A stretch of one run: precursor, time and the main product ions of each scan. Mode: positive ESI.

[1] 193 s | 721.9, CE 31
679.6 = 100
570.3 = 63
660.4 = 60
605.7 = 58
520.9 = 55
711.3 = 53
571.0 = 53
561.6 = 49
678.9 = 44
617.3 = 44
663.1 = 37
512.2 = 33
568.7 = 30
642.1 = 30
556.4 = 28
712.0 = 27
562.5 = 26
670.3 = 26
664.1 = 23
597.5 = 22
682.7 = 22
612.7 = 21

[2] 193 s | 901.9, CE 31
852.3 = 100
853.2 = 26
878.5 = 13
822.5 = 10
816.5 = 9
843.0 = 8
520.9 = 8
717.3 = 8
877.4 = 8
843.8 = 7
867.6 = 7
813.6 = 7
763.4 = 7
856.1 = 6
855.2 = 5
776.0 = 5
889.1 = 5
739.3 = 5
873.4 = 5
568.4 = 5
754.9 = 5
727.8 = 4

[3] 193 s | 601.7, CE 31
568.7 = 100
565.8 = 26
570.5 = 24
562.1 = 14
577.1 = 14
543.0 = 12
520.8 = 12
571.1 = 12
585.7 = 10
538.3 = 10
510.0 = 8
569.8 = 6
495.4 = 6
548.1 = 6
439.4 = 6
521.5 = 6
576.4 = 5
512.0 = 5
430.6 = 4
589.9 = 4
427.2 = 4
496.1 = 4

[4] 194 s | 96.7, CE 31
69.2 = 100
79.1 = 91
55.2 = 38
97.1 = 9
67.1 = 7
59.1 = 2

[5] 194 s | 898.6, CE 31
845.3 = 100
846.1 = 34
877.5 = 14
878.5 = 9
885.1 = 9
712.8 = 8
818.3 = 8
864.2 = 8
859.6 = 8
811.8 = 8
749.7 = 7
763.4 = 7
836.0 = 7
813.8 = 7
846.9 = 6
755.7 = 5
776.6 = 5
817.5 = 5
785.1 = 5
794.1 = 5
836.9 = 5
728.0 = 5

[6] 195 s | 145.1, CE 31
85.1 = 100
127.1 = 49
86.1 = 6
103.2 = 5
89.1 = 3
99.1 = 3

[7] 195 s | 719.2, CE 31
674.7 = 100
521.0 = 66
570.2 = 63
606.7 = 57
571.0 = 52
707.3 = 47
561.6 = 41
613.7 = 32
605.8 = 29
563.6 = 27
656.0 = 26
663.3 = 26
664.2 = 22
638.4 = 21
609.3 = 19
564.2 = 19
556.3 = 19
557.0 = 18
708.1 = 18
675.6 = 17
512.1 = 17
600.9 = 17

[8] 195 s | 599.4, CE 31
564.0 = 100
562.8 = 31
570.5 = 31
521.0 = 21
577.0 = 19
561.9 = 14
534.7 = 9
506.4 = 8
543.3 = 8
492.2 = 7
439.5 = 7
542.5 = 7
582.4 = 7
423.3 = 6
559.3 = 6
586.0 = 6
430.5 = 5
566.3 = 5
565.2 = 5
556.6 = 4
571.4 = 4
382.5 = 4

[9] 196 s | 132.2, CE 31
86.2 = 100

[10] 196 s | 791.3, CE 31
708.1 = 100
559.1 = 88
728.9 = 78
724.4 = 72
751.0 = 69
777.7 = 57
725.3 = 51
706.2 = 49
670.1 = 47
596.1 = 45
590.2 = 43
608.3 = 43
745.6 = 38
707.2 = 36
625.3 = 35
607.3 = 34
744.7 = 28
762.3 = 27
751.7 = 27
559.9 = 26
651.0 = 26
606.3 = 25

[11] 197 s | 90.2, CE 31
72.0 = 100
62.1 = 34
61.5 = 26
73.1 = 12
60.6 = 3
90.0 = 2

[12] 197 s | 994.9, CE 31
866.7 = 100
927.6 = 24
928.3 = 20
950.4 = 10
866.0 = 9
890.1 = 6
883.8 = 5
860.5 = 4
951.3 = 4
822.4 = 4
890.8 = 4
385.2 = 4
922.1 = 4
861.2 = 3
944.6 = 2

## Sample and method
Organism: Rattus norvegicus
Instrument: Thermo Q Exactive Orbitrap
Study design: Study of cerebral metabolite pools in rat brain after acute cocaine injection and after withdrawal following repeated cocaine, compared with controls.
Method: positive mode, reversed phase C18-PFP
Material: brain tissue
This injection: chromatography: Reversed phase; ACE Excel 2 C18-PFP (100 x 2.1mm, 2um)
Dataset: Cocaine administration and withdrawal
